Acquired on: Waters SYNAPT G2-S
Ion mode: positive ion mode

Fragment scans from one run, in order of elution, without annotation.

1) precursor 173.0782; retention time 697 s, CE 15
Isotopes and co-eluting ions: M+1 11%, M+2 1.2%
mz 104.048 intens 100
mz 109.076 intens 90
mz 115.051 intens 52
mz 116.059 intens 48
mz 117.043 intens 59
mz 117.058 intens 93
mz 118.063 intens 86
mz 120.070 intens 69
mz 132.051 intens 48
mz 134.074 intens 99
mz 144.082 intens 62
mz 144.167 intens 66
mz 147.092 intens 86
mz 156.056 intens 100
mz 157.079 intens 93
mz 158.097 intens 79
mz 159.105 intens 97
mz 160.054 intens 66

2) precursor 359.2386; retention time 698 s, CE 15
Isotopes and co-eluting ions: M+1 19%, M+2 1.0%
mz 119.084 intens 3
mz 137.071 intens 2
mz 158.966 intens 3
mz 168.985 intens 4
mz 186.913 intens 2
mz 245.117 intens 2
mz 255.152 intens 2
mz 293.207 intens 3
mz 294.133 intens 3
mz 303.111 intens 2
mz 303.908 intens 4
mz 313.212 intens 2
mz 315.147 intens 4
mz 335.404 intens 3
mz 341.221 intens 3
mz 353.760 intens 2
mz 359.240 intens 100

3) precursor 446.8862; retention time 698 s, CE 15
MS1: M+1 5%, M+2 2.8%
mz 106.952 intens 79
mz 144.004 intens 33
mz 161.023 intens 38
mz 185.891 intens 41
mz 195.904 intens 41
mz 199.130 intens 100
mz 200.929 intens 43
mz 210.932 intens 61
mz 214.128 intens 43
mz 226.942 intens 35
mz 244.018 intens 53
mz 245.273 intens 43
mz 249.923 intens 31
mz 271.141 intens 55
mz 367.151 intens 43
mz 369.288 intens 38
mz 369.298 intens 39
mz 446.883 intens 51

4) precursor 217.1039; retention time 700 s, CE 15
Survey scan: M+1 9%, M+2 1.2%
mz 101.032 intens 63
mz 117.022 intens 95
mz 117.060 intens 100
mz 129.150 intens 55
mz 132.082 intens 73
mz 134.145 intens 59
mz 154.940 intens 52
mz 162.105 intens 55
mz 171.096 intens 59
mz 186.106 intens 52
mz 191.039 intens 95
mz 192.964 intens 80
mz 193.933 intens 64
mz 196.847 intens 52
mz 201.928 intens 89
mz 204.166 intens 55
mz 209.186 intens 89
mz 214.899 intens 93

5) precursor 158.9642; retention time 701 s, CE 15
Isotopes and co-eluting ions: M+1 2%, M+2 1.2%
mz 116.050 intens 52
mz 133.077 intens 48
mz 136.089 intens 88
mz 145.073 intens 50
mz 146.080 intens 100

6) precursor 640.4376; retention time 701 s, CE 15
mz 142.177 intens 2
mz 174.010 intens 3
mz 199.257 intens 4
mz 236.044 intens 4
mz 256.901 intens 4
mz 276.790 intens 3
mz 283.259 intens 14
mz 299.971 intens 3
mz 367.143 intens 3
mz 368.148 intens 3
mz 422.814 intens 4
mz 426.083 intens 4
mz 439.469 intens 4
mz 440.270 intens 3
mz 475.516 intens 4
mz 509.590 intens 3
mz 542.295 intens 3
mz 640.442 intens 100

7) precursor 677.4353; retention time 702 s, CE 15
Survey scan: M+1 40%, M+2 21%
mz 132.975 intens 62
mz 135.001 intens 67
mz 148.960 intens 44
mz 169.050 intens 38
mz 200.863 intens 56
mz 288.077 intens 59
mz 330.694 intens 63
mz 341.158 intens 40
mz 486.372 intens 100
mz 517.147 intens 59
mz 526.777 intens 36
mz 531.136 intens 46
mz 535.419 intens 73
mz 535.805 intens 43
mz 558.347 intens 57
mz 611.496 intens 41
mz 613.895 intens 78
mz 677.433 intens 56

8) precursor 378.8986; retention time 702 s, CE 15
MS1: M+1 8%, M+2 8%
mz 145.990 intens 21
mz 164.931 intens 21
mz 184.885 intens 100
mz 187.121 intens 28
mz 189.066 intens 30
mz 196.090 intens 27
mz 251.115 intens 28
mz 257.148 intens 23
mz 285.120 intens 34
mz 300.915 intens 21
mz 338.760 intens 63

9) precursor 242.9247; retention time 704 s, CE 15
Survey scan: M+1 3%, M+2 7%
mz 133.049 intens 39
mz 137.107 intens 45
mz 142.072 intens 77
mz 147.079 intens 40
mz 150.157 intens 36
mz 154.026 intens 46
mz 158.951 intens 36
mz 159.080 intens 42
mz 161.109 intens 41
mz 177.166 intens 43
mz 201.865 intens 45
mz 209.003 intens 41
mz 225.188 intens 100
mz 226.084 intens 65
mz 228.973 intens 38
mz 233.283 intens 71
mz 234.110 intens 42
mz 235.859 intens 75

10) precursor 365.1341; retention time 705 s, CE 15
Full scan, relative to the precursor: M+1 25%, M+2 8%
mz 105.072 intens 59
mz 117.068 intens 72
mz 121.982 intens 62
mz 150.096 intens 69
mz 151.810 intens 72
mz 156.846 intens 55
mz 203.143 intens 62
mz 211.940 intens 66
mz 221.162 intens 79
mz 227.026 intens 83
mz 241.019 intens 76
mz 267.200 intens 69
mz 285.070 intens 69
mz 287.276 intens 86
mz 290.223 intens 100
mz 324.315 intens 100
mz 331.104 intens 83
mz 365.140 intens 79

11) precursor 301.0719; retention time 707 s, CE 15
mz 108.076 intens 100
mz 117.059 intens 45
mz 134.058 intens 80
mz 157.080 intens 42
mz 178.958 intens 65
mz 200.142 intens 77
mz 203.157 intens 62
mz 206.084 intens 55
mz 208.116 intens 55
mz 214.129 intens 42
mz 226.085 intens 40
mz 228.152 intens 47
mz 255.159 intens 50
mz 261.210 intens 65

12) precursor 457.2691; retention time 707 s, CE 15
mz 120.987 intens 46
mz 149.093 intens 44
mz 184.883 intens 58
mz 184.896 intens 47
mz 185.019 intens 39
mz 207.979 intens 39
mz 274.207 intens 50
mz 277.212 intens 100
mz 281.882 intens 64
mz 283.166 intens 44
mz 305.012 intens 42
mz 311.299 intens 86
mz 312.298 intens 72
mz 337.229 intens 64
mz 346.262 intens 89
mz 367.917 intens 42
mz 415.235 intens 53

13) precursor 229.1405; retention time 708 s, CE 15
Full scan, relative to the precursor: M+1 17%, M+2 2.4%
mz 107.861 intens 43
mz 109.010 intens 35
mz 118.881 intens 51
mz 124.018 intens 37
mz 148.085 intens 57
mz 153.015 intens 42
mz 158.064 intens 38
mz 163.102 intens 57
mz 173.167 intens 63
mz 174.130 intens 38
mz 174.818 intens 42
mz 178.953 intens 37
mz 184.812 intens 49
mz 187.860 intens 60
mz 188.051 intens 96
mz 189.095 intens 51
mz 204.094 intens 37
mz 214.118 intens 100

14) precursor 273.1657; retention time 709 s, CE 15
mz 102.992 intens 15
mz 111.902 intens 11
mz 121.064 intens 11
mz 146.097 intens 15
mz 149.119 intens 13
mz 164.105 intens 15
mz 174.100 intens 12
mz 188.144 intens 12
mz 191.040 intens 12
mz 194.094 intens 12
mz 212.071 intens 11
mz 215.162 intens 15
mz 222.090 intens 11
mz 225.815 intens 15
mz 244.160 intens 13
mz 244.259 intens 12
mz 271.039 intens 20
mz 273.165 intens 100

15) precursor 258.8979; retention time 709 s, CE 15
mz 120.080 intens 49
mz 124.112 intens 54
mz 130.069 intens 90
mz 134.097 intens 95
mz 146.095 intens 51
mz 158.059 intens 46
mz 159.105 intens 100
mz 162.088 intens 41
mz 162.129 intens 67
mz 164.109 intens 56
mz 172.085 intens 49
mz 172.098 intens 67
mz 172.110 intens 50
mz 188.107 intens 46
mz 200.062 intens 95
mz 204.124 intens 51
mz 218.095 intens 41
mz 245.208 intens 41

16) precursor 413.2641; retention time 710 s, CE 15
mz 114.091 intens 38
mz 134.085 intens 38
mz 158.919 intens 49
mz 207.021 intens 49
mz 229.042 intens 87
mz 281.224 intens 46
mz 301.138 intens 90
mz 320.182 intens 100
mz 329.151 intens 46
mz 354.206 intens 64
mz 385.134 intens 87
mz 398.266 intens 56
mz 403.930 intens 46
mz 413.261 intens 82

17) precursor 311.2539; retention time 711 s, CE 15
mz 120.002 intens 100
mz 135.005 intens 29
mz 147.076 intens 37
mz 160.112 intens 61
mz 171.998 intens 37
mz 186.885 intens 50
mz 225.142 intens 54
mz 234.961 intens 63
mz 237.190 intens 29
mz 247.081 intens 58
mz 265.094 intens 50
mz 268.261 intens 96
mz 282.951 intens 60
mz 293.209 intens 50
mz 309.193 intens 27
mz 311.255 intens 55

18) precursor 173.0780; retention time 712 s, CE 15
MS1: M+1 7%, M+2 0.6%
mz 115.056 intens 34
mz 117.047 intens 34
mz 122.002 intens 40
mz 134.035 intens 30
mz 141.069 intens 100
mz 142.942 intens 66
mz 143.072 intens 55
mz 158.086 intens 47
mz 158.094 intens 62
mz 160.105 intens 38
mz 165.926 intens 38

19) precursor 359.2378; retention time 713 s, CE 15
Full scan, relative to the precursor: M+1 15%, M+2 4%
mz 104.060 intens 5
mz 147.104 intens 8
mz 158.122 intens 5
mz 165.960 intens 10
mz 177.857 intens 7
mz 187.208 intens 7
mz 190.797 intens 4
mz 197.111 intens 6
mz 233.099 intens 4
mz 237.112 intens 5
mz 249.041 intens 5
mz 272.866 intens 8
mz 280.881 intens 7
mz 283.094 intens 5
mz 301.935 intens 5
mz 305.060 intens 7
mz 341.210 intens 7
mz 359.238 intens 100

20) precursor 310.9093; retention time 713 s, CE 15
mz 108.017 intens 29
mz 121.087 intens 29
mz 130.123 intens 82
mz 133.025 intens 29
mz 136.091 intens 75
mz 155.062 intens 29
mz 156.088 intens 29
mz 157.018 intens 35
mz 182.085 intens 100
mz 185.985 intens 31
mz 190.979 intens 39
mz 197.086 intens 27
mz 226.089 intens 90
mz 251.157 intens 63
mz 266.062 intens 71
mz 268.258 intens 18
mz 268.265 intens 52
mz 282.282 intens 51

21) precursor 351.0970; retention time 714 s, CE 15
mz 129.068 intens 60
mz 160.100 intens 57
mz 167.067 intens 50
mz 180.108 intens 64
mz 202.859 intens 100
mz 209.976 intens 61
mz 213.118 intens 64
mz 217.084 intens 82
mz 223.888 intens 68
mz 254.740 intens 57
mz 261.079 intens 50
mz 276.147 intens 57
mz 287.124 intens 82
mz 295.145 intens 75
mz 306.165 intens 100
mz 311.197 intens 54

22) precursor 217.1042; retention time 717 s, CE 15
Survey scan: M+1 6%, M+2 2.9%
mz 108.065 intens 50
mz 127.053 intens 66
mz 128.064 intens 67
mz 141.971 intens 76
mz 158.096 intens 67
mz 159.093 intens 60
mz 161.108 intens 47
mz 162.126 intens 45
mz 164.851 intens 52
mz 166.996 intens 64
mz 177.158 intens 52
mz 179.069 intens 53
mz 194.966 intens 94
mz 199.103 intens 82
mz 200.091 intens 56
mz 201.114 intens 47
mz 207.821 intens 44
mz 217.107 intens 100

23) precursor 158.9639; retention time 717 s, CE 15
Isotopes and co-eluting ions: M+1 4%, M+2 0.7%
mz 115.053 intens 97
mz 116.061 intens 46
mz 117.058 intens 54
mz 120.083 intens 56
mz 121.076 intens 85
mz 130.065 intens 67
mz 132.079 intens 72
mz 143.073 intens 100

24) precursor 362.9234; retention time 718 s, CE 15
mz 158.964 intens 100
mz 162.088 intens 62
mz 170.941 intens 30
mz 174.051 intens 32
mz 190.968 intens 43
mz 209.033 intens 34
mz 214.099 intens 72
mz 254.161 intens 47
mz 263.071 intens 55
mz 277.040 intens 60
mz 280.224 intens 34
mz 294.706 intens 47
mz 296.905 intens 36
mz 318.213 intens 55

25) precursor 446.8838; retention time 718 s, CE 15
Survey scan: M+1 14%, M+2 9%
mz 161.098 intens 49
mz 174.937 intens 100
mz 176.931 intens 53
mz 178.030 intens 45
mz 200.937 intens 61
mz 226.907 intens 33
mz 242.920 intens 54
mz 291.782 intens 39
mz 294.840 intens 41
mz 313.140 intens 47
mz 358.308 intens 53
mz 369.294 intens 45
mz 372.282 intens 61
mz 378.752 intens 75
mz 386.108 intens 63
mz 403.903 intens 41
mz 409.196 intens 43
mz 425.668 intens 41

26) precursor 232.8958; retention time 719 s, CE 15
mz 134.074 intens 66
mz 134.094 intens 90
mz 159.035 intens 56
mz 174.094 intens 69
mz 176.143 intens 38
mz 178.099 intens 54
mz 187.106 intens 82
mz 191.126 intens 100
mz 206.068 intens 62

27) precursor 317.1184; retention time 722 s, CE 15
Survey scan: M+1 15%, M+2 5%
mz 120.078 intens 86
mz 125.108 intens 41
mz 183.868 intens 33
mz 185.985 intens 41
mz 207.102 intens 41
mz 219.191 intens 43
mz 224.142 intens 100
mz 238.061 intens 25
mz 240.023 intens 30
mz 260.137 intens 32
mz 260.864 intens 30
mz 274.156 intens 30
mz 281.299 intens 49
mz 288.173 intens 40
mz 289.156 intens 30
mz 289.826 intens 44
mz 300.127 intens 24
mz 317.115 intens 71

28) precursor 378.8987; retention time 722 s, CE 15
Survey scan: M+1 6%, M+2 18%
mz 183.080 intens 61
mz 189.069 intens 49
mz 248.118 intens 38
mz 252.108 intens 69
mz 252.888 intens 82
mz 252.923 intens 38
mz 253.114 intens 79
mz 266.134 intens 100
mz 297.159 intens 51
mz 322.095 intens 46
mz 322.174 intens 38
mz 336.164 intens 36
mz 353.152 intens 49

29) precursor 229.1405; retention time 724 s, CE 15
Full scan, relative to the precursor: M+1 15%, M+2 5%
mz 101.094 intens 100
mz 103.910 intens 56
mz 112.087 intens 56
mz 119.057 intens 72
mz 124.091 intens 56
mz 129.044 intens 79
mz 141.084 intens 60
mz 142.065 intens 58
mz 142.086 intens 98
mz 152.064 intens 81
mz 154.909 intens 56
mz 160.107 intens 58
mz 171.092 intens 58
mz 171.902 intens 58
mz 174.126 intens 53
mz 183.101 intens 72
mz 185.953 intens 56
mz 188.121 intens 56

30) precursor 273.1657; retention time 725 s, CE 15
mz 108.080 intens 7
mz 132.082 intens 15
mz 142.075 intens 9
mz 147.118 intens 7
mz 156.075 intens 9
mz 158.097 intens 8
mz 170.946 intens 8
mz 173.087 intens 17
mz 185.079 intens 8
mz 195.071 intens 7
mz 200.142 intens 17
mz 204.126 intens 8
mz 218.134 intens 12
mz 224.137 intens 14
mz 273.166 intens 100

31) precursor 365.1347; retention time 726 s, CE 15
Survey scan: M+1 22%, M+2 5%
mz 172.110 intens 51
mz 188.994 intens 72
mz 200.916 intens 88
mz 213.019 intens 91
mz 213.029 intens 53
mz 218.079 intens 100
mz 224.120 intens 40
mz 225.103 intens 63
mz 230.084 intens 53
mz 253.000 intens 35
mz 254.897 intens 35
mz 326.172 intens 42
mz 365.137 intens 91

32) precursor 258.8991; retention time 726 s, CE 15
mz 114.091 intens 50
mz 118.064 intens 67
mz 125.018 intens 39
mz 144.082 intens 42
mz 145.099 intens 96
mz 148.087 intens 67
mz 152.109 intens 40
mz 156.079 intens 44
mz 174.094 intens 63
mz 175.064 intens 54
mz 185.091 intens 52
mz 198.997 intens 42
mz 200.123 intens 65
mz 218.133 intens 77
mz 219.139 intens 48
mz 229.168 intens 46
mz 230.140 intens 58
mz 242.185 intens 100

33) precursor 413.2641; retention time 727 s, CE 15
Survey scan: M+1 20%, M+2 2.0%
mz 101.062 intens 48
mz 164.993 intens 36
mz 165.103 intens 59
mz 210.140 intens 59
mz 237.187 intens 55
mz 280.958 intens 43
mz 297.236 intens 45
mz 297.847 intens 100
mz 301.147 intens 41
mz 327.964 intens 41
mz 366.410 intens 86
mz 388.129 intens 43
mz 413.267 intens 95

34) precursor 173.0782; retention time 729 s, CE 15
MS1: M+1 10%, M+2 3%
mz 115.055 intens 29
mz 123.069 intens 100
mz 131.067 intens 56
mz 135.094 intens 51
mz 146.101 intens 26
mz 159.103 intens 32
mz 161.101 intens 54
mz 173.075 intens 72

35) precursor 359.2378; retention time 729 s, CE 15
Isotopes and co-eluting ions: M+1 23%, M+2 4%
mz 128.050 intens 7
mz 166.951 intens 5
mz 226.137 intens 7
mz 234.890 intens 8
mz 240.264 intens 12
mz 241.121 intens 4
mz 245.836 intens 6
mz 247.221 intens 4
mz 255.012 intens 6
mz 264.872 intens 4
mz 268.304 intens 6
mz 268.872 intens 6
mz 279.761 intens 5
mz 284.949 intens 5
mz 303.094 intens 4
mz 309.743 intens 5
mz 316.293 intens 6
mz 359.238 intens 100

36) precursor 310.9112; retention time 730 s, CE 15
mz 119.059 intens 85
mz 124.085 intens 100
mz 136.111 intens 73
mz 143.049 intens 65
mz 149.022 intens 98
mz 154.054 intens 65
mz 163.123 intens 52
mz 175.150 intens 52
mz 180.082 intens 57
mz 183.119 intens 75
mz 227.144 intens 62
mz 243.155 intens 50
mz 252.110 intens 50
mz 264.704 intens 55
mz 271.193 intens 48
mz 283.116 intens 50
mz 285.045 intens 65
mz 295.133 intens 48

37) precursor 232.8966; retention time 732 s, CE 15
mz 106.065 intens 100
mz 109.076 intens 47
mz 123.851 intens 51
mz 136.101 intens 56
mz 146.096 intens 63
mz 149.082 intens 67
mz 156.083 intens 44
mz 173.122 intens 49
mz 188.136 intens 67
mz 190.107 intens 49
mz 190.132 intens 56
mz 191.085 intens 42
mz 208.154 intens 44
mz 213.900 intens 44
mz 216.134 intens 49
mz 217.109 intens 53
mz 220.085 intens 95
mz 231.122 intens 74

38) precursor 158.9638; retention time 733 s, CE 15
mz 105.031 intens 68
mz 115.052 intens 40
mz 118.065 intens 60
mz 121.076 intens 77
mz 143.074 intens 57
mz 147.093 intens 100
mz 155.071 intens 57

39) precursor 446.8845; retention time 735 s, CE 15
mz 106.953 intens 100
mz 107.100 intens 19
mz 144.905 intens 20
mz 146.031 intens 20
mz 174.937 intens 39
mz 186.936 intens 20
mz 219.058 intens 31
mz 232.117 intens 17
mz 266.933 intens 18
mz 269.824 intens 26
mz 335.902 intens 48
mz 393.040 intens 27
mz 432.135 intens 29
mz 434.197 intens 20

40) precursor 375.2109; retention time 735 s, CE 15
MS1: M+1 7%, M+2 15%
mz 132.078 intens 28
mz 146.096 intens 28
mz 175.034 intens 62
mz 195.118 intens 54
mz 202.885 intens 30
mz 215.111 intens 58
mz 225.139 intens 44
mz 255.121 intens 100
mz 255.232 intens 50
mz 256.239 intens 46
mz 315.198 intens 30
mz 333.285 intens 28
mz 334.309 intens 30
mz 340.338 intens 34
mz 347.158 intens 76
mz 375.211 intens 80

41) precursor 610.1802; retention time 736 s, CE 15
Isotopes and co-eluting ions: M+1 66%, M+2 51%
mz 147.066 intens 23
mz 149.046 intens 8
mz 221.084 intens 50
mz 222.083 intens 12
mz 266.998 intens 58
mz 267.998 intens 9
mz 268.998 intens 8
mz 281.049 intens 59
mz 282.050 intens 9
mz 326.966 intens 11
mz 355.068 intens 100
mz 356.061 intens 11
mz 356.073 intens 23
mz 357.066 intens 27
mz 400.981 intens 20
mz 401.978 intens 8
mz 416.030 intens 7
mz 610.188 intens 8

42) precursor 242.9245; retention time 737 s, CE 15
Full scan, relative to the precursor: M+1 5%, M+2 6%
mz 114.081 intens 71
mz 116.059 intens 43
mz 120.932 intens 89
mz 124.089 intens 65
mz 129.073 intens 100
mz 143.049 intens 51
mz 146.099 intens 56
mz 156.071 intens 80
mz 173.216 intens 60
mz 174.090 intens 54
mz 174.807 intens 66
mz 178.071 intens 40
mz 181.094 intens 40
mz 187.049 intens 69
mz 193.993 intens 63
mz 203.099 intens 80
mz 204.899 intens 46
mz 225.031 intens 91

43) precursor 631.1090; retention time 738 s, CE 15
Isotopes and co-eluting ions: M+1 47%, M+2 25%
mz 122.923 intens 14
mz 244.977 intens 10
mz 253.031 intens 6
mz 270.866 intens 8
mz 353.268 intens 8
mz 388.452 intens 6
mz 427.229 intens 7
mz 432.762 intens 7
mz 480.781 intens 9
mz 520.966 intens 7
mz 531.962 intens 6
mz 539.078 intens 10
mz 559.344 intens 8
mz 574.010 intens 8
mz 592.658 intens 11
mz 606.287 intens 11
mz 616.057 intens 17
mz 631.108 intens 100

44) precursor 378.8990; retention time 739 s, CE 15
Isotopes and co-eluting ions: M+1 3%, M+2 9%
mz 106.951 intens 60
mz 119.082 intens 26
mz 128.078 intens 47
mz 142.129 intens 25
mz 185.118 intens 30
mz 210.936 intens 25
mz 212.237 intens 28
mz 215.027 intens 40
mz 226.903 intens 46
mz 264.167 intens 100
mz 265.188 intens 42
mz 281.211 intens 40
mz 285.135 intens 75
mz 306.293 intens 47
mz 339.774 intens 37
mz 354.234 intens 33

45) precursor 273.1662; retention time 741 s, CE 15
mz 105.920 intens 23
mz 131.052 intens 28
mz 133.091 intens 73
mz 141.071 intens 38
mz 148.082 intens 42
mz 149.084 intens 92
mz 150.068 intens 31
mz 152.060 intens 30
mz 159.068 intens 30
mz 175.122 intens 25
mz 180.076 intens 23
mz 184.113 intens 35
mz 188.119 intens 23
mz 217.173 intens 44
mz 218.183 intens 31
mz 227.150 intens 28
mz 273.162 intens 27
mz 273.169 intens 100

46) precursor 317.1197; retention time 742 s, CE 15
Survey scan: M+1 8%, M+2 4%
mz 105.069 intens 30
mz 112.958 intens 17
mz 133.100 intens 16
mz 136.021 intens 29
mz 148.078 intens 31
mz 160.087 intens 17
mz 164.086 intens 28
mz 184.891 intens 23
mz 215.128 intens 48
mz 226.120 intens 16
mz 249.045 intens 23
mz 259.136 intens 23
mz 266.188 intens 20
mz 274.215 intens 20
mz 302.154 intens 100
mz 317.118 intens 83

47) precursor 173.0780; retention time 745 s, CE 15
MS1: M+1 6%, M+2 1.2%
mz 103.036 intens 87
mz 103.053 intens 56
mz 104.050 intens 56
mz 105.068 intens 54
mz 114.035 intens 43
mz 115.055 intens 66
mz 117.062 intens 46
mz 119.883 intens 49
mz 120.074 intens 54
mz 130.857 intens 43
mz 132.078 intens 38
mz 137.879 intens 66
mz 144.081 intens 100
mz 144.085 intens 41
mz 145.075 intens 54
mz 148.084 intens 54
mz 159.079 intens 43
mz 168.804 intens 43

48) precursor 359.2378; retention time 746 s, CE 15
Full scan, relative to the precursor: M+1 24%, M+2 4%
mz 119.084 intens 5
mz 138.844 intens 4
mz 161.041 intens 8
mz 210.054 intens 3
mz 230.760 intens 2
mz 243.162 intens 4
mz 251.160 intens 3
mz 252.947 intens 4
mz 277.937 intens 3
mz 290.175 intens 4
mz 290.280 intens 2
mz 302.212 intens 2
mz 311.079 intens 4
mz 315.147 intens 3
mz 320.071 intens 3
mz 325.698 intens 2
mz 333.829 intens 4
mz 359.238 intens 100

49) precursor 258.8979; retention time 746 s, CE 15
mz 121.992 intens 43
mz 131.073 intens 49
mz 134.059 intens 54
mz 136.087 intens 66
mz 148.090 intens 74
mz 159.091 intens 100
mz 160.087 intens 49
mz 162.129 intens 91
mz 172.107 intens 49
mz 186.091 intens 74
mz 187.120 intens 63
mz 190.052 intens 54
mz 191.149 intens 62
mz 200.859 intens 54
mz 217.118 intens 69
mz 229.107 intens 43
mz 230.109 intens 63

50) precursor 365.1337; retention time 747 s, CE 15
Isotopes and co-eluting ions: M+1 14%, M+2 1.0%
mz 171.115 intens 75
mz 231.036 intens 61
mz 254.144 intens 65
mz 265.143 intens 100
mz 287.802 intens 67
mz 292.231 intens 45
mz 309.160 intens 29
mz 326.934 intens 45
mz 349.183 intens 29
mz 365.135 intens 73

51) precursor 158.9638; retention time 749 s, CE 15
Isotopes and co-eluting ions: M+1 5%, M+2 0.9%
mz 100.078 intens 82
mz 105.045 intens 46
mz 106.892 intens 34
mz 109.910 intens 29
mz 115.052 intens 44
mz 115.057 intens 100
mz 115.920 intens 50
mz 119.062 intens 36
mz 120.083 intens 31
mz 121.074 intens 65
mz 126.993 intens 44
mz 133.086 intens 44
mz 143.062 intens 29
mz 143.072 intens 46
mz 146.076 intens 53
mz 156.078 intens 40

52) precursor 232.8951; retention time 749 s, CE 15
mz 110.081 intens 45
mz 116.056 intens 45
mz 117.074 intens 36
mz 118.063 intens 100
mz 132.082 intens 34
mz 149.072 intens 26
mz 161.081 intens 36
mz 162.089 intens 62
mz 169.132 intens 60
mz 171.096 intens 30
mz 174.116 intens 57
mz 175.127 intens 28
mz 189.088 intens 36
mz 190.068 intens 79
mz 201.127 intens 36
mz 215.080 intens 91

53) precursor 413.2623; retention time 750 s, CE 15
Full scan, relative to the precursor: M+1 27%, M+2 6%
mz 108.951 intens 22
mz 173.880 intens 19
mz 174.002 intens 16
mz 178.885 intens 24
mz 198.828 intens 11
mz 214.092 intens 13
mz 239.082 intens 13
mz 277.077 intens 12
mz 326.164 intens 19
mz 330.023 intens 11
mz 332.696 intens 27
mz 337.140 intens 14
mz 349.190 intens 15
mz 357.148 intens 20
mz 371.214 intens 17
mz 387.252 intens 39
mz 407.227 intens 21
mz 413.261 intens 100

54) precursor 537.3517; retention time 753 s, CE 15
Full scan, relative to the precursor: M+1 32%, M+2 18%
mz 149.049 intens 37
mz 200.949 intens 34
mz 223.068 intens 31
mz 268.845 intens 30
mz 283.053 intens 34
mz 299.055 intens 27
mz 309.070 intens 27
mz 314.887 intens 27
mz 318.180 intens 34
mz 332.816 intens 29
mz 356.005 intens 31
mz 393.152 intens 29
mz 403.413 intens 100
mz 414.327 intens 26
mz 416.035 intens 27
mz 417.194 intens 30
mz 466.447 intens 31
mz 516.350 intens 56

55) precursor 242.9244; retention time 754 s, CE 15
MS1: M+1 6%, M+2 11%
mz 124.084 intens 100
mz 124.089 intens 34
mz 144.082 intens 18
mz 148.099 intens 39
mz 149.102 intens 21
mz 159.090 intens 25
mz 164.122 intens 25
mz 181.077 intens 57
mz 187.101 intens 18
mz 187.130 intens 36

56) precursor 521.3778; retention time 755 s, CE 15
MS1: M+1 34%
mz 112.897 intens 100
mz 114.890 intens 77
mz 127.111 intens 40
mz 131.084 intens 62
mz 184.888 intens 73
mz 213.110 intens 75
mz 249.076 intens 35
mz 252.874 intens 55
mz 252.964 intens 30
mz 306.321 intens 40
mz 377.253 intens 33
mz 380.805 intens 35
mz 421.180 intens 32
mz 455.201 intens 38
mz 457.201 intens 55
mz 464.165 intens 32
mz 503.452 intens 32
mz 521.376 intens 68

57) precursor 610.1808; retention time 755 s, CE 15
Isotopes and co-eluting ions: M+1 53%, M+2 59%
mz 147.064 intens 30
mz 149.042 intens 24
mz 221.084 intens 46
mz 222.087 intens 25
mz 266.996 intens 100
mz 281.045 intens 29
mz 281.054 intens 55
mz 285.008 intens 24
mz 327.959 intens 18
mz 341.020 intens 22
mz 355.062 intens 90
mz 355.069 intens 85
mz 356.065 intens 44
mz 357.061 intens 23
mz 400.985 intens 19
mz 457.341 intens 23
mz 471.312 intens 21
mz 580.664 intens 29

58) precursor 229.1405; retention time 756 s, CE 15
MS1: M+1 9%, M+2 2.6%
mz 108.082 intens 40
mz 110.897 intens 38
mz 114.868 intens 38
mz 119.903 intens 40
mz 129.993 intens 41
mz 133.099 intens 38
mz 143.869 intens 43
mz 148.087 intens 91
mz 170.925 intens 41
mz 171.108 intens 42
mz 171.113 intens 48
mz 174.131 intens 43
mz 175.808 intens 72
mz 184.112 intens 54
mz 188.832 intens 56
mz 189.108 intens 40
mz 219.014 intens 100
mz 229.139 intens 62

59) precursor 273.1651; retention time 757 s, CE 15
mz 131.007 intens 15
mz 133.078 intens 17
mz 142.065 intens 16
mz 146.097 intens 22
mz 151.069 intens 26
mz 166.101 intens 16
mz 173.187 intens 18
mz 177.959 intens 18
mz 185.093 intens 34
mz 188.155 intens 18
mz 190.131 intens 21
mz 217.142 intens 22
mz 227.266 intens 16
mz 229.133 intens 20
mz 235.860 intens 29
mz 253.827 intens 23
mz 258.156 intens 22
mz 273.163 intens 100

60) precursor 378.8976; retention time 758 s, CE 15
mz 149.107 intens 39
mz 158.029 intens 46
mz 171.062 intens 63
mz 178.017 intens 100
mz 206.113 intens 50
mz 212.105 intens 41
mz 226.949 intens 30
mz 318.881 intens 30
mz 319.167 intens 41
mz 335.344 intens 50
mz 337.202 intens 74

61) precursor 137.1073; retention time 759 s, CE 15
mz 104.050 intens 53
mz 106.053 intens 97
mz 109.010 intens 59
mz 109.088 intens 100
mz 137.107 intens 61

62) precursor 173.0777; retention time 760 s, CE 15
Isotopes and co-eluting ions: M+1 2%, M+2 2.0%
mz 106.063 intens 34
mz 110.073 intens 60
mz 128.835 intens 25
mz 131.072 intens 32
mz 136.091 intens 55
mz 144.080 intens 100
mz 145.089 intens 47
mz 156.081 intens 44
mz 158.085 intens 69
mz 159.113 intens 50

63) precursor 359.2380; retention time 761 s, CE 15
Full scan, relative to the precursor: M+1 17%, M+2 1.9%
mz 151.887 intens 2
mz 175.985 intens 4
mz 206.818 intens 3
mz 210.800 intens 4
mz 214.084 intens 2
mz 226.958 intens 2
mz 227.010 intens 3
mz 234.247 intens 6
mz 268.300 intens 3
mz 276.066 intens 4
mz 296.121 intens 3
mz 317.250 intens 4
mz 342.820 intens 3
mz 344.816 intens 3
mz 352.838 intens 3
mz 359.239 intens 100

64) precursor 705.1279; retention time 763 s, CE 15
mz 112.894 intens 6
mz 181.985 intens 7
mz 207.024 intens 12
mz 227.196 intens 6
mz 227.952 intens 13
mz 243.260 intens 5
mz 295.196 intens 5
mz 313.199 intens 5
mz 421.137 intens 5
mz 433.293 intens 5
mz 457.156 intens 5
mz 473.769 intens 7
mz 521.028 intens 6
mz 584.852 intens 8
mz 591.563 intens 8
mz 668.888 intens 6
mz 674.055 intens 16
mz 705.127 intens 100

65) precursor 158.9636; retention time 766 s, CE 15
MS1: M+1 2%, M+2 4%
mz 104.049 intens 32
mz 106.051 intens 80
mz 117.058 intens 32
mz 123.078 intens 43
mz 131.059 intens 34
mz 131.072 intens 36
mz 132.044 intens 73
mz 144.072 intens 100
mz 151.147 intens 52

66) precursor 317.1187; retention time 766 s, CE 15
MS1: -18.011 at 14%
mz 102.863 intens 35
mz 110.059 intens 23
mz 117.073 intens 63
mz 146.099 intens 64
mz 160.959 intens 31
mz 172.077 intens 23
mz 174.091 intens 33
mz 175.087 intens 31
mz 196.112 intens 33
mz 218.095 intens 23
mz 220.107 intens 49
mz 221.113 intens 36
mz 279.280 intens 32
mz 281.835 intens 29
mz 300.168 intens 35
mz 302.141 intens 38
mz 305.140 intens 26
mz 317.118 intens 100

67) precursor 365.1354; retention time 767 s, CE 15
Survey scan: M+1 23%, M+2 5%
mz 154.097 intens 70
mz 176.101 intens 41
mz 212.941 intens 51
mz 213.002 intens 68
mz 215.146 intens 41
mz 225.050 intens 68
mz 228.027 intens 51
mz 229.244 intens 41
mz 289.157 intens 65
mz 291.223 intens 51
mz 309.958 intens 76
mz 324.156 intens 84
mz 350.120 intens 57
mz 356.946 intens 41
mz 365.135 intens 100

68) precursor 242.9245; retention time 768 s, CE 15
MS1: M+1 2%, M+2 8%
mz 103.016 intens 21
mz 106.143 intens 32
mz 110.147 intens 21
mz 118.839 intens 21
mz 119.056 intens 41
mz 124.088 intens 32
mz 143.061 intens 21
mz 145.083 intens 23
mz 147.150 intens 23
mz 162.103 intens 100
mz 165.981 intens 21
mz 176.169 intens 24
mz 176.901 intens 26
mz 220.788 intens 32
mz 222.243 intens 22
mz 224.790 intens 29
mz 234.147 intens 27
mz 238.934 intens 36

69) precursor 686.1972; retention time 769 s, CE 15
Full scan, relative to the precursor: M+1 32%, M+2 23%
mz 147.064 intens 25
mz 207.033 intens 27
mz 221.084 intens 54
mz 251.967 intens 25
mz 266.997 intens 28
mz 323.006 intens 26
mz 341.016 intens 100
mz 343.018 intens 55
mz 356.069 intens 39
mz 357.068 intens 32
mz 429.092 intens 44
mz 430.095 intens 30
mz 431.081 intens 76
mz 432.082 intens 42
mz 654.389 intens 59
mz 660.034 intens 26
mz 668.954 intens 37
mz 686.200 intens 38

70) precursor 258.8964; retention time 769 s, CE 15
mz 104.052 intens 100
mz 119.058 intens 27
mz 119.074 intens 23
mz 142.940 intens 44
mz 148.085 intens 35
mz 173.027 intens 30
mz 175.955 intens 26
mz 182.842 intens 40
mz 186.091 intens 30
mz 186.127 intens 43
mz 190.133 intens 63
mz 196.902 intens 23
mz 200.095 intens 36
mz 201.076 intens 23
mz 216.170 intens 26
mz 219.109 intens 25
mz 226.252 intens 23
mz 248.807 intens 23

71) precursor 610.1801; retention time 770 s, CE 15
mz 147.069 intens 22
mz 200.863 intens 9
mz 221.080 intens 14
mz 222.085 intens 17
mz 225.000 intens 11
mz 266.999 intens 29
mz 268.001 intens 11
mz 281.049 intens 19
mz 283.050 intens 8
mz 355.070 intens 100
mz 357.064 intens 11
mz 384.954 intens 8
mz 532.360 intens 8
mz 547.868 intens 12
mz 580.011 intens 10
mz 581.328 intens 15
mz 585.292 intens 8
mz 603.455 intens 8

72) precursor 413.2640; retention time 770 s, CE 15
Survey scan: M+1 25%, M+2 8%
mz 134.094 intens 25
mz 173.071 intens 31
mz 176.992 intens 42
mz 218.834 intens 25
mz 222.220 intens 46
mz 297.278 intens 83
mz 297.285 intens 25
mz 301.145 intens 100
mz 326.835 intens 25
mz 327.290 intens 44
mz 356.046 intens 29
mz 385.152 intens 25
mz 413.266 intens 46

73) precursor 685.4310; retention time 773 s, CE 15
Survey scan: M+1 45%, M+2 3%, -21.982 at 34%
mz 147.065 intens 5
mz 206.036 intens 7
mz 221.085 intens 20
mz 222.085 intens 5
mz 266.996 intens 8
mz 267.995 intens 5
mz 341.013 intens 24
mz 342.018 intens 6
mz 343.011 intens 7
mz 355.067 intens 10
mz 367.316 intens 7
mz 429.089 intens 14
mz 430.087 intens 8
mz 431.081 intens 12
mz 466.803 intens 6
mz 557.326 intens 6
mz 657.564 intens 5
mz 685.429 intens 100

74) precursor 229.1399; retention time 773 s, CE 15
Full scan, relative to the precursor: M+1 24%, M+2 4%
mz 101.037 intens 79
mz 117.069 intens 52
mz 121.076 intens 77
mz 121.101 intens 60
mz 122.086 intens 44
mz 133.062 intens 67
mz 134.099 intens 50
mz 146.096 intens 100
mz 148.084 intens 44
mz 155.082 intens 44
mz 159.093 intens 77
mz 163.121 intens 88
mz 167.063 intens 77
mz 172.084 intens 46
mz 174.127 intens 46
mz 187.120 intens 44
mz 193.093 intens 56
mz 200.123 intens 54
